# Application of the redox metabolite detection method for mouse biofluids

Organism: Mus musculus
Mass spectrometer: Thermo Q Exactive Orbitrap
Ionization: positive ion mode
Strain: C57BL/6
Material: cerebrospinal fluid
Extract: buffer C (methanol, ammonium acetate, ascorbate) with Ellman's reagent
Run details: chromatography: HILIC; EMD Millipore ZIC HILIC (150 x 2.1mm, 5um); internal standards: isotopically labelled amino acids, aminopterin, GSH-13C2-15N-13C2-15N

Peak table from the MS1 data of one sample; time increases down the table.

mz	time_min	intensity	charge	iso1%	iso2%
409.046	10.91	2.4e4	-	-	-
162.099	10.91	2.4e4	-	-	-
686.199	10.91	2.2e4	-	-	-
129.066	10.91	2.2e4	-	-	-
123.080	10.91	2.1e4	-	-	-
313.066	10.95	1.0e5	-	-	-
349.087	10.95	7.5e4	-	-	-
309.984	10.95	4.3e4	-	-	-
257.044	10.95	3.0e4	-	-	-
143.107	10.95	2.8e4	-	-	-
237.169	10.95	2.6e4	-	-	-
332.005	10.95	2.6e4	-	-	-
90.091	10.99	1.0e5	-	-	-
395.999	10.99	9.3e4	-	-	-
424.363	10.99	3.8e4	-	-	-
231.097	10.99	3.7e4	-	-	-
240.033	10.99	3.6e4	-	-	-
192.167	10.99	3.5e4	-	-	-
357.282	10.99	2.9e4	-	-	-
156.150	10.99	2.8e4	-	-	-
118.068	10.99	2.3e4	-	-	-
256.175	10.99	1.9e4	-	-	-
170.165	11.02	3.2e4	-	-	-
177.055	11.02	3.0e4	-	-	-
101.060	11.02	3.0e4	-	-	-
122.096	11.02	2.6e4	-	-	-
168.123	11.02	2.6e4	-	-	-
122.060	11.02	2.5e4	-	-	-
142.086	11.02	2.2e4	-	-	-
127.075	11.02	1.8e4	-	-	-
209.153	11.06	4.0e4	-	-	-
178.035	11.06	2.9e4	-	-	-
109.101	11.06	2.9e4	-	-	-
226.159	11.06	2.8e4	-	-	-
170.117	11.06	2.6e4	-	-	-
252.123	11.06	2.4e4	-	-	-
212.164	11.06	2.1e4	-	-	-
340.267	11.10	4.2e4	-	-	-
218.984	11.10	3.8e4	-	-	-
230.140	11.10	3.0e4	-	-	-
126.066	11.10	2.0e4	-	-	-
401.103	11.13	4.8e4	-	-	-
153.091	11.13	3.6e4	-	-	-
362.210	11.13	3.4e4	-	-	-
468.389	11.13	2.9e4	-	-	-
588.446	11.13	2.4e4	-	-	-
226.097	11.13	2.1e4	-	-	-
291.129	11.17	9.5e4	-	-	-
164.930	11.17	6.3e4	-	-	-
327.078	11.17	4.6e4	-	-	-
156.138	11.17	4.2e4	-	-	-
102.091	11.17	3.1e4	-	-	-
612.181	11.17	2.6e4	-	-	-
289.273	11.17	2.3e4	-	-	-
428.040	11.17	2.1e4	-	-	-
100.039	11.17	2.1e4	-	-	-
253.996	11.17	2.0e4	-	-	-
537.037	11.20	7.3e4	-	-	-
415.009	11.20	4.3e4	-	-	-
305.097	11.20	3.6e4	-	-	-
168.123	11.20	3.2e4	-	-	-
140.118	11.20	3.2e4	-	-	-
476.321	11.20	2.9e4	-	-	-
234.149	11.20	2.6e4	-	-	-
101.060	11.20	2.6e4	-	-	-
240.096	11.20	2.6e4	-	-	-
138.055	11.20	2.5e4	-	-	-
186.185	11.20	2.4e4	-	-	-
384.077	11.20	2.4e4	-	-	-
222.112	11.20	2.3e4	-	-	-
112.039	11.24	2.8e4	-	-	-
198.001	11.24	2.4e4	-	-	-
149.060	11.28	3.4e4	-	-	-
169.122	11.28	3.3e4	-	-	-
117.102	11.28	3.2e4	-	-	-
144.927	11.28	3.2e4	-	-	-
260.196	11.31	6.7e4	-	-	-
444.331	11.31	4.7e4	-	-	-
449.366	11.31	4.2e4	-	-	-
302.989	11.31	3.9e4	-	-	-
202.921	11.31	3.8e4	-	-	-
220.925	11.31	3.8e4	-	-	-
261.121	11.31	3.7e4	-	-	-
186.149	11.31	3.6e4	-	-	-
205.154	11.31	3.4e4	-	-	-
327.252	11.31	3.3e4	-	-	-
614.483	11.31	3.2e4	-	-	-
203.223	11.31	3.0e4	-	-	-
357.282	11.31	2.8e4	-	-	-
206.067	11.31	2.8e4	-	-	-
217.950	11.31	2.8e4	-	-	-
220.133	11.31	2.7e4	-	-	-
211.169	11.31	2.6e4	-	-	-
183.102	11.31	2.5e4	-	-	-
217.107	11.31	2.5e4	-	-	-
183.138	11.31	2.5e4	-	-	-
115.075	11.31	2.5e4	-	-	-
129.102	11.31	2.3e4	-	-	-
345.049	11.31	2.1e4	-	-	-
533.387	11.31	2.0e4	-	-	-
518.431	11.31	1.9e4	-	-	-
265.111	11.35	9.0e4	-	-	-
283.957	11.35	4.8e4	-	-	-
557.246	11.35	4.1e4	-	-	-
74.099	11.35	3.4e4	-	-	-
162.929	11.35	3.2e4	-	-	-
127.087	11.35	3.1e4	-	-	-
223.063	11.35	3.1e4	-	-	-
75.093	11.35	2.9e4	-	-	-
166.064	11.35	2.8e4	-	-	-
493.349	11.35	2.6e4	-	-	-
158.118	11.35	2.6e4	-	-	-
188.129	11.35	2.5e4	-	-	-
113.060	11.39	3.7e4	-	-	-
253.179	11.39	3.6e4	-	-	-
221.003	11.39	3.0e4	-	-	-
186.944	11.39	2.7e4	-	-	-
157.122	11.39	2.2e4	-	-	-
243.965	11.42	1.1e5	-	-	-
415.009	11.42	4.2e4	-	-	-
146.165	11.42	3.8e4	-	-	-
172.141	11.42	3.4e4	-	-	-
318.967	11.42	3.4e4	-	-	-
225.196	11.42	3.4e4	-	-	-
250.051	11.42	3.4e4	-	-	-
233.174	11.42	3.1e4	-	-	-
230.140	11.42	3.1e4	-	-	-
122.006	11.42	2.9e4	-	-	-
301.955	11.42	2.6e4	-	-	-
170.129	11.42	2.6e4	-	-	-
275.258	11.42	2.4e4	-	-	-
363.924	11.42	2.2e4	-	-	-
169.086	11.42	2.2e4	-	-	-
172.097	11.46	3.8e4	-	-	-
74.094	11.46	3.7e4	-	-	-
305.268	11.46	3.7e4	-	-	-
418.961	11.46	3.1e4	-	-	-
287.221	11.46	2.5e4	-	-	-
476.321	11.46	2.4e4	-	-	-
106.086	11.46	2.4e4	-	-	-
332.005	11.46	2.0e4	-	-	-
115.123	11.50	3.3e4	-	-	-
178.035	11.50	2.5e4	-	-	-
237.169	11.50	2.2e4	-	-	-
280.162	11.50	2.1e4	-	-	-
84.044	11.50	2.0e4	-	-	-
122.071	11.53	3.1e4	-	-	-
244.190	11.53	3.0e4	-	-	-
129.066	11.53	2.5e4	-	-	-
122.096	11.53	2.3e4	-	-	-
278.268	11.53	2.2e4	-	-	-
550.216	11.53	2.2e4	-	-	-
685.201	11.53	1.9e4	-	-	-
178.131	11.57	3.5e4	-	-	-
758.219	11.57	3.4e4	1	76	-
229.235	11.57	3.1e4	-	-	-
493.408	11.57	3.1e4	-	-	-
238.180	11.57	2.9e4	-	-	-
215.973	11.57	2.5e4	-	-	-
101.060	11.57	2.2e4	-	-	-
273.253	11.57	1.9e4	-	-	-
374.974	11.61	3.3e4	-	-	-
633.991	11.61	3.2e4	-	-	-
191.958	11.61	3.0e4	-	-	-
380.902	11.61	2.9e4	-	-	-
131.085	11.61	2.7e4	-	-	-
231.950	11.61	2.7e4	-	-	-
193.991	11.61	2.2e4	-	-	-
448.349	11.61	2.2e4	-	-	-
159.157	11.61	2.1e4	-	-	-
314.146	11.61	2.0e4	-	-	-
217.007	11.64	7.8e4	-	-	-
232.984	11.64	6.4e4	-	-	-
347.071	11.64	6.1e4	-	-	-
211.002	11.64	5.6e4	-	-	-
268.925	11.64	4.1e4	-	-	-
352.903	11.64	4.1e4	-	-	-
169.122	11.64	3.4e4	-	-	-
138.091	11.64	2.7e4	-	-	-
153.127	11.64	2.1e4	-	-	-
360.977	11.64	2.0e4	-	-	-
195.025	11.68	1.1e5	-	-	-
281.953	11.68	6.7e4	-	-	-
134.966	11.68	4.8e4	-	-	-
291.019	11.68	4.2e4	-	-	-
252.029	11.68	3.9e4	-	-	-
229.045	11.68	3.7e4	-	-	-
287.957	11.68	3.6e4	-	-	-
600.519	11.68	3.5e4	-	-	-
236.051	11.68	3.3e4	-	-	-
388.048	11.68	3.2e4	-	-	-
232.169	11.68	3.2e4	-	-	-
304.161	11.68	3.0e4	-	-	-
265.975	11.68	2.9e4	-	-	-
109.101	11.68	2.1e4	-	-	-
141.066	11.68	1.9e4	-	-	-
156.102	11.68	1.9e4	-	-	-
269.037	11.72	1.1e5	-	-	-
366.066	11.72	9.2e4	-	-	-
175.144	11.72	5.4e4	-	-	-
606.975	11.72	5.0e4	-	-	-
125.038	11.72	5.0e4	-	-	-
364.136	11.72	3.4e4	-	-	-
280.104	11.72	2.9e4	-	-	-
186.185	11.72	2.8e4	-	-	-
172.922	11.72	2.7e4	-	-	-
285.200	11.72	2.3e4	-	-	-
518.432	11.72	2.2e4	-	-	-
212.164	11.75	3.2e4	-	-	-
166.071	11.75	2.9e4	-	-	-
75.093	11.75	2.8e4	-	-	-
221.149	11.75	2.6e4	-	-	-
178.131	11.75	2.5e4	-	-	-
535.264	11.79	3.4e4	-	-	-
140.126	11.79	2.8e4	-	-	-
156.150	11.79	2.6e4	-	-	-
222.112	11.79	2.5e4	-	-	-
556.441	11.79	2.4e4	-	-	-
289.925	11.79	2.4e4	-	-	-
340.393	11.79	2.4e4	-	-	-
253.103	11.79	2.2e4	-	-	-
310.086	11.83	8.9e4	-	-	-
580.322	11.83	6.0e4	-	-	-
260.001	11.83	5.6e4	-	-	-
613.158	11.83	5.1e4	-	-	-
350.326	11.83	4.4e4	-	-	-
312.167	11.83	3.9e4	-	-	-
166.107	11.83	3.6e4	-	-	-
198.112	11.83	3.5e4	-	-	-
177.039	11.83	3.5e4	-	-	-
240.142	11.83	3.4e4	-	-	-
122.096	11.83	3.2e4	-	-	-
140.118	11.83	3.1e4	-	-	-
394.352	11.83	3.1e4	-	-	-
312.228	11.83	2.9e4	-	-	-
327.078	11.83	2.9e4	-	-	-
116.107	11.83	2.8e4	-	-	-
273.253	11.83	2.8e4	-	-	-
520.435	11.83	2.7e4	-	-	-
431.384	11.83	2.7e4	-	-	-
305.268	11.83	2.7e4	-	-	-
220.133	11.83	2.6e4	-	-	-
240.096	11.83	2.5e4	-	-	-
380.337	11.83	2.3e4	-	-	-
184.949	11.83	2.3e4	-	-	-
400.254	11.83	2.3e4	-	-	-
277.179	11.83	2.2e4	-	-	-
362.211	11.83	2.0e4	-	-	-
244.023	11.86	5.5e4	-	-	-
218.974	11.86	5.1e4	-	-	-
641.148	11.86	4.9e4	-	-	-
236.985	11.86	3.4e4	-	-	-
141.139	11.86	3.2e4	-	-	-
363.914	11.86	3.0e4	-	-	-
460.269	11.86	3.0e4	-	-	-
382.836	11.86	3.0e4	-	-	-
74.060	11.86	2.6e4	-	-	-
332.005	11.86	2.5e4	-	-	-
278.861	11.86	2.5e4	-	-	-
588.446	11.86	2.2e4	-	-	-
202.997	11.90	4.8e4	-	-	-
284.869	11.90	4.4e4	-	-	-
240.956	11.90	3.8e4	-	-	-
135.080	11.90	3.4e4	-	-	-
180.894	11.90	3.1e4	-	-	-
221.008	11.90	2.9e4	-	-	-
138.055	11.90	2.8e4	-	-	-
317.149	11.90	2.7e4	-	-	-
308.279	11.90	2.2e4	-	-	-
224.979	11.93	4.8e4	-	-	-
183.965	11.93	3.5e4	-	-	-
163.079	11.93	3.0e4	-	-	-
129.066	11.93	2.6e4	-	-	-
122.060	11.93	2.0e4	-	-	-
568.032	11.97	6.4e4	-	-	-
386.080	11.97	5.8e4	-	-	-
253.179	11.97	2.9e4	-	-	-
158.118	11.97	2.3e4	-	-	-
96.957	11.97	2.2e4	-	-	-
150.027	12.01	3.8e4	-	-	-
162.099	12.01	3.1e4	-	-	-
372.065	12.01	3.1e4	-	-	-
190.050	12.01	2.6e4	-	-	-
405.299	12.01	2.0e4	-	-	-
170.129	12.01	2.0e4	-	-	-
137.096	12.01	2.0e4	-	-	-
127.075	12.01	1.9e4	-	-	-
126.055	12.04	6.2e4	-	-	-
256.030	12.04	3.9e4	-	-	-
332.999	12.04	3.0e4	-	-	-
612.181	12.04	2.7e4	-	-	-
307.076	12.04	2.6e4	-	-	-
173.201	12.04	2.4e4	-	-	-
348.055	12.04	2.4e4	-	-	-
240.180	12.04	2.2e4	-	-	-
118.068	12.04	2.0e4	-	-	-
294.227	12.08	4.6e4	-	-	-
278.012	12.08	2.6e4	-	-	-
183.102	12.08	2.4e4	-	-	-
318.967	12.12	7.8e4	-	-	-
236.998	12.12	5.8e4	-	-	-
301.955	12.12	5.1e4	-	-	-
274.040	12.12	3.3e4	-	-	-
388.048	12.12	3.1e4	-	-	-
244.968	12.12	2.9e4	-	-	-
112.039	12.12	2.4e4	-	-	-
309.227	12.12	2.2e4	-	-	-
287.221	12.12	1.9e4	-	-	-
332.005	12.12	1.8e4	-	-	-
302.989	12.15	1.0e5	-	-	-
284.991	12.15	5.5e4	-	-	-
297.057	12.15	4.8e4	-	-	-
322.033	12.15	4.6e4	-	-	-
117.102	12.15	3.0e4	-	-	-
384.938	12.15	2.9e4	-	-	-
253.179	12.15	2.7e4	-	-	-
143.118	12.15	2.0e4	-	-	-
464.940	12.19	9.7e4	-	-	-
345.050	12.19	5.4e4	-	-	-
296.985	12.19	5.0e4	-	-	-
499.950	12.19	4.6e4	-	-	-
304.023	12.19	4.4e4	-	-	-
349.929	12.19	3.1e4	-	-	-
203.223	12.19	3.0e4	-	-	-
225.196	12.19	3.0e4	-	-	-
135.080	12.19	3.0e4	-	-	-
166.064	12.19	2.8e4	-	-	-
185.117	12.19	2.7e4	-	-	-
280.162	12.19	2.3e4	-	-	-
234.077	12.23	1.2e5	-	-	-
283.957	12.23	1.2e5	-	-	-
250.051	12.23	6.1e4	-	-	-
232.042	12.23	5.6e4	-	-	-
359.079	12.23	5.3e4	-	-	-
557.246	12.23	4.7e4	-	-	-
261.121	12.23	4.5e4	-	-	-
526.431	12.23	4.4e4	-	-	-
374.062	12.23	3.8e4	-	-	-
570.456	12.23	3.8e4	-	-	-
493.349	12.23	3.6e4	-	-	-
483.972	12.23	3.5e4	-	-	-
456.122	12.23	3.3e4	-	-	-
278.974	12.23	3.3e4	-	-	-
259.938	12.23	3.2e4	-	-	-
363.923	12.23	3.1e4	-	-	-
327.078	12.23	3.1e4	-	-	-
498.915	12.23	3.0e4	-	-	-
109.101	12.23	2.9e4	-	-	-
154.086	12.23	2.9e4	-	-	-
384.077	12.23	2.9e4	-	-	-
380.336	12.23	2.8e4	-	-	-
277.179	12.23	2.7e4	-	-	-
305.268	12.23	2.6e4	-	-	-
205.154	12.23	2.6e4	-	-	-
234.149	12.23	2.5e4	-	-	-
482.938	12.23	2.4e4	-	-	-
173.201	12.23	2.4e4	-	-	-
251.046	12.23	2.3e4	-	-	-
139.075	12.23	2.3e4	-	-	-
614.482	12.23	2.1e4	-	-	-
157.122	12.23	2.1e4	-	-	-
141.066	12.23	2.1e4	-	-	-
123.080	12.23	2.1e4	-	-	-
214.032	12.26	5.3e4	-	-	-
600.004	12.26	3.3e4	-	-	-
221.003	12.26	2.9e4	-	-	-
468.389	12.26	2.9e4	-	-	-
521.381	12.26	2.9e4	-	-	-
178.131	12.26	2.5e4	-	-	-
236.113	12.26	2.5e4	-	-	-
424.363	12.26	2.5e4	-	-	-
166.046	12.26	2.5e4	-	-	-
138.091	12.26	2.4e4	-	-	-
477.397	12.26	2.0e4	-	-	-
156.149	12.26	1.9e4	-	-	-
434.140	12.30	6.6e4	-	-	-
218.988	12.30	3.5e4	-	-	-
375.223	12.30	3.4e4	-	-	-
174.998	12.30	2.9e4	-	-	-
367.927	12.30	2.4e4	-	-	-
265.947	12.30	2.1e4	-	-	-
465.376	12.34	4.7e4	-	-	-
179.064	12.34	3.2e4	-	-	-
141.091	12.34	3.1e4	-	-	-
180.044	12.34	2.8e4	-	-	-
383.904	12.34	2.8e4	-	-	-
343.912	12.34	2.6e4	-	-	-
237.169	12.34	2.4e4	-	-	-
220.182	12.34	2.1e4	-	-	-
321.045	12.37	5.1e4	-	-	-
226.097	12.37	2.9e4	-	-	-
140.118	12.37	2.7e4	-	-	-
169.086	12.37	2.6e4	-	-	-
343.027	12.37	2.3e4	-	-	-
143.048	12.37	2.0e4	-	-	-
327.252	12.41	2.9e4	-	-	-
421.321	12.41	2.9e4	-	-	-
280.104	12.41	2.8e4	-	-	-
75.093	12.41	2.7e4	-	-	-
203.006	12.41	2.6e4	-	-	-
